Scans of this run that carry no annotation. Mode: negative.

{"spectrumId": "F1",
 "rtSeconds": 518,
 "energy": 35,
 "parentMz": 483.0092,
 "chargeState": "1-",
 "mz": [279.004,290.986,299.011,318.980,319.017,338.986,358.993,362.986,382.992,402.980],
 "intensity": [81,94,82,94,51,100,66,44,59,42]}

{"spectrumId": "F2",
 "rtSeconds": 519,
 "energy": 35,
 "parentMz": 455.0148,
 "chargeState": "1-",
 "mz": [290.985,310.992,326.986,328.983,330.998,354.980,374.986,394.973,394.993,415.000],
 "intensity": [100,74,20,26,52,27,38,15,21,17]}

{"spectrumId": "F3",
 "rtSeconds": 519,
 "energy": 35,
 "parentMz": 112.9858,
 "mz": [68.995],
 "intensity": [100]}

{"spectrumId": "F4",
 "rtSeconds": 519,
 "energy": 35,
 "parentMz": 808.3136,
 "mz": [112.985,116.928,180.932,255.232,256.236,281.247,282.251,493.201,553.498,747.560],
 "intensity": [43,100,44,79,70,70,64,49,49,79]}

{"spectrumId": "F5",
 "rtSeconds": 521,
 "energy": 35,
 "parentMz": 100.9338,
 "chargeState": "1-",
 "mz": [57.034,83.931,100.933],
 "intensity": [3,45,100]}

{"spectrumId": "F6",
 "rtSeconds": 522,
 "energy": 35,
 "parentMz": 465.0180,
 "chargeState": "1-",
 "mz": [252.989,272.995,280.984,290.986,300.990,320.996,341.003,361.009,364.983,424.982],
 "intensity": [37,56,51,32,100,81,63,30,40,30]}

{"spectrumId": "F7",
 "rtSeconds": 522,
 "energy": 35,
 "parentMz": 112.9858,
 "mz": [68.995],
 "intensity": [100]}

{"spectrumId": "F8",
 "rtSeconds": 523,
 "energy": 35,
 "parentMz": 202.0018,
 "mz": [55.011,63.001,74.902,98.078,99.925,106.004,116.928,124.990],
 "intensity": [4,4,5,5,11,5,100,5]}

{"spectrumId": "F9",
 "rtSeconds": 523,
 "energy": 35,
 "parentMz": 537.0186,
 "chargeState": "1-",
 "mz": [302.986,340.982,352.982,372.988,388.981,390.979,392.994,416.977,436.984,517.008],
 "intensity": [45,31,100,65,32,37,30,50,61,32]}

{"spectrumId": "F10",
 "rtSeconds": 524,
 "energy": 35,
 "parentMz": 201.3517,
 "mz": [78.969,84.988,98.122,99.925,116.928,132.990,136.073,160.985,180.990,181.008],
 "intensity": [5,5,5,24,100,9,5,6,10,6]}

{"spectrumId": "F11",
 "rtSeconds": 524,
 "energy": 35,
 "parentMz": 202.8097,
 "mz": [70.090,75.950,116.995,117.928,135.004,154.992,156.051,162.824,182.987],
 "intensity": [8,8,100,14,11,35,10,10,49]}

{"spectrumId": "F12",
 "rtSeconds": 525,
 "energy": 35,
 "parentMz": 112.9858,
 "mz": [68.995],
 "intensity": [100]}

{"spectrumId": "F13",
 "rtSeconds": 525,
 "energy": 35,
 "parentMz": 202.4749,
 "mz": [85.942,99.926,116.928,116.995,117.928,132.990,154.992,182.987],
 "intensity": [6,9,100,63,15,9,23,31]}

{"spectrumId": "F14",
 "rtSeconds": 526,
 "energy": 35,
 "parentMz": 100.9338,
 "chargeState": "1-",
 "mz": [83.931,100.933],
 "intensity": [39,100]}

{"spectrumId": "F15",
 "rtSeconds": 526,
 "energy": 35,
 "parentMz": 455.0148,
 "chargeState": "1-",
 "mz": [290.986,310.992,326.986,328.983,330.998,351.005,354.981,374.987,394.994,415.000],
 "intensity": [100,55,12,13,49,17,15,26,18,15]}

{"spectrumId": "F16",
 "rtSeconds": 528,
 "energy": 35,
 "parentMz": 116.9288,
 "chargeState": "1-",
 "mz": [99.925,116.928],
 "intensity": [100,91]}

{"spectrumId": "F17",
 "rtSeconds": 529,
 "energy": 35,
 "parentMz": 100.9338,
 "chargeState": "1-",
 "mz": [57.034,83.930,100.933],
 "intensity": [3,43,100]}

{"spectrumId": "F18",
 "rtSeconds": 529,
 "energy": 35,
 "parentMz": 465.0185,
 "mz": [252.989,272.994,280.983,300.990,320.996,340.982,341.002,361.008,384.990,424.983],
 "intensity": [52,46,63,100,96,38,67,35,38,34]}

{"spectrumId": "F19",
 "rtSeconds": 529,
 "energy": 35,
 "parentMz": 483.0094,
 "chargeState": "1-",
 "mz": [279.004,290.985,299.011,318.980,319.017,338.986,339.023,358.993,378.999,382.991],
 "intensity": [56,84,68,100,37,95,38,66,38,40]}

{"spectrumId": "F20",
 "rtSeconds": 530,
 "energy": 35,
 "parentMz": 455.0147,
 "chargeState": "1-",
 "mz": [290.985,310.992,326.986,330.998,351.005,354.981,374.986,394.992,414.999,455.012],
 "intensity": [100,66,16,53,17,22,30,18,18,13]}

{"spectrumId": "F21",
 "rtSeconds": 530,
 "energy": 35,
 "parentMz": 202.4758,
 "mz": [71.912,99.926,106.106,108.990,116.928,116.995,117.928,142.895,154.992,182.987],
 "intensity": [7,18,6,8,100,70,20,7,24,39]}

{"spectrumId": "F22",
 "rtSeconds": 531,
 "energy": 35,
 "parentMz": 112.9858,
 "mz": [68.995],
 "intensity": [100]}

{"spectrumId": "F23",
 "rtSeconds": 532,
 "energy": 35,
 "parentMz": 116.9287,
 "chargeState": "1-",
 "mz": [99.925,116.928],
 "intensity": [100,85]}

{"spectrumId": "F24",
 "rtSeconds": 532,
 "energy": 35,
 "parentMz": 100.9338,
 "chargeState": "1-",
 "mz": [57.034,83.930,100.933],
 "intensity": [2,45,100]}

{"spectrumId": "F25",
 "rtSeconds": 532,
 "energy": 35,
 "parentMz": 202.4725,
 "mz": [88.045,99.925,100.967,116.928,116.995,117.928,154.992,182.987],
 "intensity": [6,17,7,100,71,17,13,29]}

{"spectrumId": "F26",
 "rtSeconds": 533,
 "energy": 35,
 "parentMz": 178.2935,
 "mz": [57.051,68.995,79.949,92.995,99.886,101.054,135.045,147.081],
 "intensity": [25,27,24,100,23,20,21,23]}

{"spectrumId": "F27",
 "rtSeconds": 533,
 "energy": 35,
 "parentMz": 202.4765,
 "mz": [84.970,99.926,116.928,116.995,117.928,119.011,143.026,154.992,174.868,182.987],
 "intensity": [7,17,100,67,12,9,6,22,7,39]}

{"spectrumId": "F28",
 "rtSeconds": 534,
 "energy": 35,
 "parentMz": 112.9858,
 "mz": [68.995],
 "intensity": [100]}

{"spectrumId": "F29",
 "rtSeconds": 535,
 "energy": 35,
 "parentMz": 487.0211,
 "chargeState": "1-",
 "mz": [272.996,302.986,322.992,342.998,363.005,366.981,383.012,386.986,406.994,426.978],
 "intensity": [15,100,96,61,23,14,15,20,15,13]}

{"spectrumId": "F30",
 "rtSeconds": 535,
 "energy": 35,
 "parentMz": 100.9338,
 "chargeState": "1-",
 "mz": [57.034,83.930,100.933],
 "intensity": [2,40,100]}

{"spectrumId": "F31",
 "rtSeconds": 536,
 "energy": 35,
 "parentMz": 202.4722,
 "mz": [99.926,100.933,116.928,116.995,117.928,129.828,152.048,154.992,182.987,192.960],
 "intensity": [11,10,100,83,17,7,8,15,35,8]}

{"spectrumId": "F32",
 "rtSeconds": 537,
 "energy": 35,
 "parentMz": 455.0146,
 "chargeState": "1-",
 "mz": [290.985,310.992,326.985,330.998,346.992,351.005,354.980,374.986,394.992,415.000],
 "intensity": [100,60,14,48,9,17,18,19,14,13]}

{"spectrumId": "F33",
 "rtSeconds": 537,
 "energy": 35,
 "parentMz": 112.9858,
 "mz": [68.995],
 "intensity": [100]}

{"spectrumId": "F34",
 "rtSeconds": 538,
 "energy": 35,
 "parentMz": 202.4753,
 "mz": [63.919,64.903,99.005,99.926,116.928,116.995,117.928,123.953,154.992,182.987],
 "intensity": [7,6,9,18,100,84,12,7,24,38]}

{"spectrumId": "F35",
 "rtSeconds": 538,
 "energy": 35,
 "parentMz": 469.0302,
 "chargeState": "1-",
 "mz": [264.988,278.985,284.994,305.001,325.007,344.976,345.014,368.997,388.982,408.988],
 "intensity": [43,32,81,100,78,30,38,28,31,31]}

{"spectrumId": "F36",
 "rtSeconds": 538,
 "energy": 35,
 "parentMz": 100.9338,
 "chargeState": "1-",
 "mz": [57.034,83.931,100.933],
 "intensity": [2,39,100]}

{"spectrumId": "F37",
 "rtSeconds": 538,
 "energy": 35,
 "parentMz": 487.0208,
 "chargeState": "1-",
 "mz": [272.995,302.985,322.992,338.986,342.998,363.004,366.980,383.010,386.987,487.021],
 "intensity": [11,97,100,10,56,36,14,12,17,13]}

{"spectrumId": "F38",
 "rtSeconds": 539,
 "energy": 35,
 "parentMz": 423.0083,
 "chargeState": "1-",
 "mz": [228.989,248.995,278.985,298.992,314.986,318.998,342.980,362.987,382.993,423.007],
 "intensity": [13,18,100,82,20,35,30,22,26,27]}

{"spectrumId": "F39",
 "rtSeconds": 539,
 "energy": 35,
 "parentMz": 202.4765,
 "mz": [66.999,99.925,100.933,116.928,116.995,117.928,154.993,157.848,182.987,199.985],
 "intensity": [8,14,9,100,68,12,13,7,32,7]}

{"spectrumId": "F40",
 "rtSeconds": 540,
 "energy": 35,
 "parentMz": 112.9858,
 "mz": [68.995],
 "intensity": [100]}

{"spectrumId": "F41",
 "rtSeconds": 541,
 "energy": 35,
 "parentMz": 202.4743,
 "mz": [99.926,100.933,102.081,111.147,116.928,116.995,117.928,154.992,163.001,182.987],
 "intensity": [17,15,7,8,100,71,14,22,12,37]}

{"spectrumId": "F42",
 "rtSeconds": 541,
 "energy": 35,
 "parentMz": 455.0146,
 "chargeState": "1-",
 "mz": [290.985,310.992,326.986,328.982,330.998,351.004,354.980,374.986,394.993,414.980],
 "intensity": [100,65,18,10,58,21,18,18,17,13]}

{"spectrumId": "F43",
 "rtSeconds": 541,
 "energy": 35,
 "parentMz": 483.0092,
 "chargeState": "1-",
 "mz": [279.004,290.985,299.010,318.981,319.017,338.987,339.023,358.993,402.979,422.987],
 "intensity": [55,69,44,100,40,91,31,59,33,29]}

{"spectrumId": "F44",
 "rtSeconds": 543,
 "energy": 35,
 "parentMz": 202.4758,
 "mz": [64.092,68.040,99.925,116.928,116.995,117.928,118.082,128.837,154.992,182.987],
 "intensity": [7,7,16,100,83,20,7,9,25,38]}

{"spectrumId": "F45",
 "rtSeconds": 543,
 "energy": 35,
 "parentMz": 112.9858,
 "mz": [68.995],
 "intensity": [100]}

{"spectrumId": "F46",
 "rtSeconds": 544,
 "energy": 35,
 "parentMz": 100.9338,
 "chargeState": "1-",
 "mz": [57.034,83.930,100.933],
 "intensity": [2,45,100]}

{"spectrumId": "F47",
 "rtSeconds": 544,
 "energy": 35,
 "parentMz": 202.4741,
 "mz": [66.999,99.925,100.933,116.928,116.995,117.928,118.866,154.992,160.024,182.987],
 "intensity": [8,15,8,100,71,11,7,16,7,34]}

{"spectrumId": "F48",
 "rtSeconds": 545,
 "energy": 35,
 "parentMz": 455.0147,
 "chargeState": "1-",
 "mz": [290.986,310.992,326.986,328.983,330.998,351.005,354.981,374.986,394.993,414.976],
 "intensity": [100,68,10,9,54,16,15,25,19,9]}

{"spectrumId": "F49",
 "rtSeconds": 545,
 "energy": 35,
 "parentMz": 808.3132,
 "mz": [116.928,157.067,165.834,220.898,255.233,281.248,560.137,579.069,653.290,695.881],
 "intensity": [53,53,56,66,100,73,80,64,73,71]}

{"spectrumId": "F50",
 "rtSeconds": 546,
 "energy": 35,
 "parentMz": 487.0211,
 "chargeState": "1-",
 "mz": [252.989,302.985,322.991,342.998,363.004,366.980,383.011,426.975,427.002,487.018],
 "intensity": [8,74,100,61,43,14,14,9,8,12]}

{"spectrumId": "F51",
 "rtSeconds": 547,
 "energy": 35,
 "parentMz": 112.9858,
 "mz": [68.995],
 "intensity": [100]}

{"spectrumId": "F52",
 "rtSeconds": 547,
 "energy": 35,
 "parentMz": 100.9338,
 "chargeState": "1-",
 "mz": [83.931,100.933],
 "intensity": [44,100]}

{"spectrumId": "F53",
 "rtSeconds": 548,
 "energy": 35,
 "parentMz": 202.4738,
 "mz": [65.970,86.968,99.925,100.934,116.928,116.995,117.928,154.992,163.000,182.987],
 "intensity": [9,9,15,14,100,90,18,33,9,60]}

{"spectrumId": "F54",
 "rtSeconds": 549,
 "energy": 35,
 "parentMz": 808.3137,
 "mz": [133.023,195.890,311.775,551.635],
 "intensity": [54,67,100,83]}

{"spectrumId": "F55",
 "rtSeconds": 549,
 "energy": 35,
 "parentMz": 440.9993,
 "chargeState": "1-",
 "mz": [266.985,314.985,316.982,336.988,340.983,352.982,356.994,380.977,400.982,420.989],
 "intensity": [51,11,100,42,14,14,11,18,19,14]}

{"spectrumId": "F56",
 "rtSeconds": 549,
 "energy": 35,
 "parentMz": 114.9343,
 "mz": [68.995,97.931,114.934],
 "intensity": [7,100,86]}

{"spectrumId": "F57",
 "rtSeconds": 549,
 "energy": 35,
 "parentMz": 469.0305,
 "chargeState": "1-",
 "mz": [264.989,278.985,284.995,305.001,325.008,344.977,345.015,364.984,388.983,408.989],
 "intensity": [43,38,77,100,70,30,25,29,23,20]}

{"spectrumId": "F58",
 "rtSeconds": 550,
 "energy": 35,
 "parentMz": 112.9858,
 "mz": [68.995],
 "intensity": [100]}

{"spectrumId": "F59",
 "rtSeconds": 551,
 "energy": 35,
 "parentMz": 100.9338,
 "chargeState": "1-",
 "mz": [83.930,100.933],
 "intensity": [44,100]}

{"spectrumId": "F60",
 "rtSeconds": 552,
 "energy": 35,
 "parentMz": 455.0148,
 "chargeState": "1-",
 "mz": [290.985,310.992,326.986,328.983,330.998,351.005,354.980,374.986,394.992,414.980],
 "intensity": [100,60,12,11,45,17,14,19,13,12]}

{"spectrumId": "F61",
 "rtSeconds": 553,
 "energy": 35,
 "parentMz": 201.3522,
 "mz": [97.035,99.925,104.995,116.928,132.990,140.995,160.985,161.001,180.990,181.008],
 "intensity": [8,39,8,100,11,7,10,7,11,11]}

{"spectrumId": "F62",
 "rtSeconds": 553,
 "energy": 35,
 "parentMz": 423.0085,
 "mz": [248.995,278.985,298.992,314.986,318.998,339.005,342.981,362.987,382.994,423.007],
 "intensity": [11,100,90,24,34,15,24,30,14,19]}

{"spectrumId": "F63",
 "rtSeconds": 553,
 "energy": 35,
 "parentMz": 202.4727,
 "mz": [99.925,100.933,116.928,116.995,117.929,154.992,182.987],
 "intensity": [21,10,100,79,17,26,45]}

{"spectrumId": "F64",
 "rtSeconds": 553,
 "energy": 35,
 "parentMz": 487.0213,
 "mz": [302.986,316.983,322.992,338.986,342.998,363.005,383.011,386.987,406.994,427.000],
 "intensity": [81,13,100,9,55,37,9,13,10,13]}

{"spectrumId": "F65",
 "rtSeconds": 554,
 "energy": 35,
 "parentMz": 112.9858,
 "mz": [68.995],
 "intensity": [100]}

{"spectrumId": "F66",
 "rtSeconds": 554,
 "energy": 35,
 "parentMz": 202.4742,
 "mz": [99.925,100.926,100.933,116.928,116.995,117.928,144.130,154.992,167.853,182.987],
 "intensity": [13,10,11,100,77,11,7,12,8,47]}

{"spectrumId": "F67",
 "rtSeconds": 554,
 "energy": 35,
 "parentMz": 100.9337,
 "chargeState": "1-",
 "mz": [83.931,100.933],
 "intensity": [43,100]}

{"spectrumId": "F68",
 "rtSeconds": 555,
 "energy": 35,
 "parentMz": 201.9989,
 "mz": [99.925,100.926,115.925,116.928],
 "intensity": [9,8,6,100]}

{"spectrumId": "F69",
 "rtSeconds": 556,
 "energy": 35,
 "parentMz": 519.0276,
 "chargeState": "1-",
 "mz": [314.986,328.982,334.992,352.983,354.998,375.004,395.010,398.985,438.975,458.985],
 "intensity": [100,10,96,11,65,55,21,16,13,10]}

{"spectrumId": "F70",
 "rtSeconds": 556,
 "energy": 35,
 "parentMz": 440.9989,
 "mz": [266.985,314.986,316.982,336.989,352.982,356.995,380.977,400.984,420.989,440.999],
 "intensity": [47,15,100,43,16,14,21,15,13,13]}

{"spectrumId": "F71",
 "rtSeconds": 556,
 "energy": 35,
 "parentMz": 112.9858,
 "mz": [68.995],
 "intensity": [100]}

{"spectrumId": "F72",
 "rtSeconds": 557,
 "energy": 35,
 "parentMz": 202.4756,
 "mz": [54.007,71.928,99.925,100.933,116.928,116.995,117.928,154.992,182.987,183.186],
 "intensity": [9,10,18,20,71,100,11,24,42,10]}

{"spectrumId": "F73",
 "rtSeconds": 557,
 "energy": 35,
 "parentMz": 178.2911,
 "mz": [68.996,92.951,92.995,101.972,111.944,158.987,159.006,170.808],
 "intensity": [33,17,100,16,15,27,17,17]}

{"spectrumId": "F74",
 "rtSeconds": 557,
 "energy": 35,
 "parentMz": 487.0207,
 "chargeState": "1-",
 "mz": [272.995,302.986,322.992,340.981,342.998,363.004,366.980,386.987,406.993,487.023],
 "intensity": [8,80,100,11,45,30,11,16,10,10]}

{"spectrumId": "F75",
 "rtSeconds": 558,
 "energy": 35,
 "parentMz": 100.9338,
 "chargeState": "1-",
 "mz": [83.931,100.933],
 "intensity": [39,100]}

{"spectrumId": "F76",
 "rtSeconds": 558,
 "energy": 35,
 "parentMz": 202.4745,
 "mz": [99.926,100.933,116.928,116.995,117.928,119.011,126.980,135.005,154.992,182.987],
 "intensity": [15,12,100,90,13,8,9,10,35,54]}

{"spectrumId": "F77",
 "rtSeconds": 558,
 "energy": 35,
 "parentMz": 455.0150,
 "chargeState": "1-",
 "mz": [290.985,310.992,326.986,330.998,351.005,354.981,374.986,394.993,414.977,435.004],
 "intensity": [100,64,20,50,16,13,28,19,9,10]}

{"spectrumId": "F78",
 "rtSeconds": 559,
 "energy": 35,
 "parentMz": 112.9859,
 "mz": [68.995],
 "intensity": [100]}

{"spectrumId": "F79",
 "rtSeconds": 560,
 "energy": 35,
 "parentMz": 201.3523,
 "mz": [66.999,80.915,94.994,99.925,116.928,116.996,132.990,160.985,180.991,181.008],
 "intensity": [6,7,8,41,100,6,13,10,9,7]}

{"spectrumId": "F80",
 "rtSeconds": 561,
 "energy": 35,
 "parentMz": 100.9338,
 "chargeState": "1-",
 "mz": [83.930,100.933],
 "intensity": [39,100]}

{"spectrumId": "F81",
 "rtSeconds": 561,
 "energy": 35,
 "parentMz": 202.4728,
 "mz": [70.993,99.925,100.933,116.928,116.995,117.928,119.011,154.992,162.999,182.987],
 "intensity": [10,15,19,100,92,18,12,43,11,45]}

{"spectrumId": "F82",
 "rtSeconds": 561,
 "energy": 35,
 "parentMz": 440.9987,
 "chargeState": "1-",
 "mz": [266.985,314.985,316.982,320.996,336.989,352.981,356.996,380.976,400.984,440.996],
 "intensity": [38,10,100,10,41,11,11,17,14,17]}

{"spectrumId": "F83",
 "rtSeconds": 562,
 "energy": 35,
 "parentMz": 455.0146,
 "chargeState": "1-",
 "mz": [290.985,310.992,314.988,326.985,330.998,351.004,354.979,374.987,394.992,415.003],
 "intensity": [100,65,10,16,48,19,11,21,14,10]}

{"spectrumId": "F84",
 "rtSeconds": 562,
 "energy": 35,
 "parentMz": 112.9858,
 "mz": [68.995],
 "intensity": [100]}

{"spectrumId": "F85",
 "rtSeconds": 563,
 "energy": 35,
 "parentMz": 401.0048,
 "mz": [228.988,256.983,276.989,290.985,296.996,300.989,320.995,340.982,360.988,380.995],
 "intensity": [33,42,42,25,42,24,28,100,43,35]}

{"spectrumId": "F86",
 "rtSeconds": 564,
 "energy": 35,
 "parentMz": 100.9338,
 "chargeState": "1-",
 "mz": [83.930,100.933],
 "intensity": [46,100]}

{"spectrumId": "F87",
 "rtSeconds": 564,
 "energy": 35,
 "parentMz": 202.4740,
 "mz": [96.124,99.926,100.933,116.928,116.995,117.928,154.992,163.000,169.004,182.987],
 "intensity": [8,16,18,100,76,18,16,7,7,39]}

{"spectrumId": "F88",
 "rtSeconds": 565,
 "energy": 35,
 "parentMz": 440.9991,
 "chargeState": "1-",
 "mz": [266.986,316.982,336.988,340.983,352.983,356.996,360.989,380.977,420.988,440.997],
 "intensity": [54,100,44,15,14,15,13,20,15,25]}

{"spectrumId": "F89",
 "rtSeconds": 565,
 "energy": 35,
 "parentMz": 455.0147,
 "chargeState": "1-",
 "mz": [290.985,310.992,326.986,330.998,351.004,354.980,374.986,394.992,414.979,455.012],
 "intensity": [100,72,16,58,21,19,20,14,14,16]}

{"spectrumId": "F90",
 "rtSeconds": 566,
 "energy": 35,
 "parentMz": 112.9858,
 "mz": [68.995],
 "intensity": [100]}

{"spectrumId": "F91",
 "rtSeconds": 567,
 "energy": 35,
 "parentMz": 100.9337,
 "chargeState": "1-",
 "mz": [83.930,100.933],
 "intensity": [43,100]}

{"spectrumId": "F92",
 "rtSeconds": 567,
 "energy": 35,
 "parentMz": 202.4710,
 "mz": [59.023,68.996,98.134,99.925,100.933,116.928,116.995,117.928,154.993,182.987],
 "intensity": [9,9,9,18,19,100,88,9,24,46]}

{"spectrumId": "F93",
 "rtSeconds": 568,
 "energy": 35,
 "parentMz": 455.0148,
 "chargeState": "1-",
 "mz": [290.986,310.992,326.985,328.983,330.998,351.005,354.979,374.987,394.992,455.013],
 "intensity": [100,69,17,15,57,21,12,30,18,16]}

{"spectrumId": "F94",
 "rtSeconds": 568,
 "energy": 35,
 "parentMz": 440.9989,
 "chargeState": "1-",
 "mz": [266.985,314.985,316.982,336.989,352.983,356.995,380.976,400.983,420.989,440.998],
 "intensity": [46,12,100,45,14,14,13,16,15,24]}

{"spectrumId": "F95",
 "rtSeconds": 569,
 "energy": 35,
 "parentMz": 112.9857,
 "mz": [68.995],
 "intensity": [100]}

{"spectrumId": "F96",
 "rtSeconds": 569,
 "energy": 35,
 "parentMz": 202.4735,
 "mz": [87.008,92.996,99.926,100.933,116.928,116.995,117.928,154.992,182.987,190.082],
 "intensity": [8,8,18,12,100,96,13,31,40,8]}

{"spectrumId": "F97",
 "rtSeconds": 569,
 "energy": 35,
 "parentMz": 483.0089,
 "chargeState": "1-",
 "mz": [252.989,279.004,290.985,299.011,310.992,318.981,319.017,338.986,358.992,402.980],
 "intensity": [42,45,88,43,42,95,40,100,69,38]}

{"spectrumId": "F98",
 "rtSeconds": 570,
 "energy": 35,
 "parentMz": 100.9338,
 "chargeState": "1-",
 "mz": [83.930,100.933],
 "intensity": [49,100]}

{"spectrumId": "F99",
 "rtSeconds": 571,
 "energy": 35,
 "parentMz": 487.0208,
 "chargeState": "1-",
 "mz": [272.995,302.985,316.982,322.992,342.998,363.004,366.980,383.011,406.995,426.978],
 "intensity": [9,77,10,100,57,38,9,16,12,13]}

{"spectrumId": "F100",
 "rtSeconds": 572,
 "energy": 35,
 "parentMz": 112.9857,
 "mz": [68.995],
 "intensity": [100]}

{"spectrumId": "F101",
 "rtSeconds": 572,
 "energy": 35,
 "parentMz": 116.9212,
 "mz": [99.925],
 "intensity": [100]}

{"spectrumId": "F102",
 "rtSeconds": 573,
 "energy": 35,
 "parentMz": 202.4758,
 "mz": [77.036,99.925,100.926,100.933,116.928,116.995,117.928,141.854,154.992,182.987],
 "intensity": [6,22,9,19,100,73,10,6,22,40]}

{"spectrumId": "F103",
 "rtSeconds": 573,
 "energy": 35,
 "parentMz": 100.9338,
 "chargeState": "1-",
 "mz": [83.931,100.933],
 "intensity": [42,100]}

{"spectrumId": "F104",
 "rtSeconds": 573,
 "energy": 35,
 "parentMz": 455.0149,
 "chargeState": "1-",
 "mz": [290.985,310.992,326.986,330.998,351.005,354.981,374.986,394.995,414.977,455.014],
 "intensity": [100,77,19,67,13,19,19,15,15,14]}

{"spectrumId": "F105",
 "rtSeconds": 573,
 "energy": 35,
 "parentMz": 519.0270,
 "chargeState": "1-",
 "mz": [290.988,314.985,328.982,334.992,350.987,354.998,375.004,395.011,458.987,519.027],
 "intensity": [11,99,20,100,13,64,52,22,13,12]}

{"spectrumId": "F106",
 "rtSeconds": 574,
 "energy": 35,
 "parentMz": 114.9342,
 "mz": [68.995,97.931,114.933],
 "intensity": [5,100,90]}

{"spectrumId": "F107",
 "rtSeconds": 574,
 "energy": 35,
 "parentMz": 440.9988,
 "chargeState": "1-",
 "mz": [116.995,266.985,292.983,314.985,316.982,336.988,352.982,356.995,380.977,440.997],
 "intensity": [13,46,13,18,100,50,14,13,20,22]}

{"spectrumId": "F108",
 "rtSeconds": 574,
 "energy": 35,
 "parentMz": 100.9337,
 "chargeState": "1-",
 "mz": [58.030,83.931,84.931],
 "intensity": [8,9,100]}

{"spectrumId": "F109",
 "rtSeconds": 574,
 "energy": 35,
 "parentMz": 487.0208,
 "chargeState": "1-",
 "mz": [302.985,322.992,342.998,363.004,366.980,383.010,386.984,406.993,426.980,487.020],
 "intensity": [69,100,54,51,12,18,10,9,17,15]}

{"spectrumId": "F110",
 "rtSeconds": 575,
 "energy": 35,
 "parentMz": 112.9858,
 "mz": [68.995],
 "intensity": [100]}

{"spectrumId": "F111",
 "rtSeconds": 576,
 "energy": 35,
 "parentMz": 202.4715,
 "mz": [99.925,100.926,100.933,116.928,116.995,117.928,119.011,132.990,154.992,182.987],
 "intensity": [19,12,29,95,100,13,10,9,24,38]}

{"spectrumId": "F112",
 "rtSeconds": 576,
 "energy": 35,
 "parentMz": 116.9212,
 "mz": [99.925],
 "intensity": [100]}

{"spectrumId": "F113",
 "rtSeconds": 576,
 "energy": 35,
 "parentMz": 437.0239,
 "mz": [216.989,252.989,266.986,272.995,290.986,293.001,313.008,332.977,336.990,376.983],
 "intensity": [41,52,100,98,44,71,68,51,44,65]}

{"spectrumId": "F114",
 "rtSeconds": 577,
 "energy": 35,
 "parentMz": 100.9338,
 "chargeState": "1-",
 "mz": [83.931,100.933],
 "intensity": [41,100]}

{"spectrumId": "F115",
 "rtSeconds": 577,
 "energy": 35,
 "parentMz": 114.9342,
 "mz": [68.995,97.931,114.934],
 "intensity": [6,100,84]}

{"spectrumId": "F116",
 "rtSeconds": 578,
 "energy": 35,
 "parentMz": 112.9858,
 "mz": [68.995],
 "intensity": [100]}

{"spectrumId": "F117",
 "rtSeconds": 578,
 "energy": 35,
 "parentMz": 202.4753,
 "mz": [92.996,99.926,100.926,100.933,116.928,116.995,117.928,119.011,154.992,182.987],
 "intensity": [9,17,9,25,97,100,18,8,27,46]}

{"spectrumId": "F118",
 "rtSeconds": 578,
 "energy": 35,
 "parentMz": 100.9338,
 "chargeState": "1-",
 "mz": [53.068,83.931,84.931],
 "intensity": [6,7,100]}

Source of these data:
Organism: Homo sapiens
Instrument: Thermo Orbitrap Fusion Lumos Tribrid
Method: reversed-phase negative mode
Material: pre-infusion CD19 CAR-T cells
Clinical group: leukemia
Run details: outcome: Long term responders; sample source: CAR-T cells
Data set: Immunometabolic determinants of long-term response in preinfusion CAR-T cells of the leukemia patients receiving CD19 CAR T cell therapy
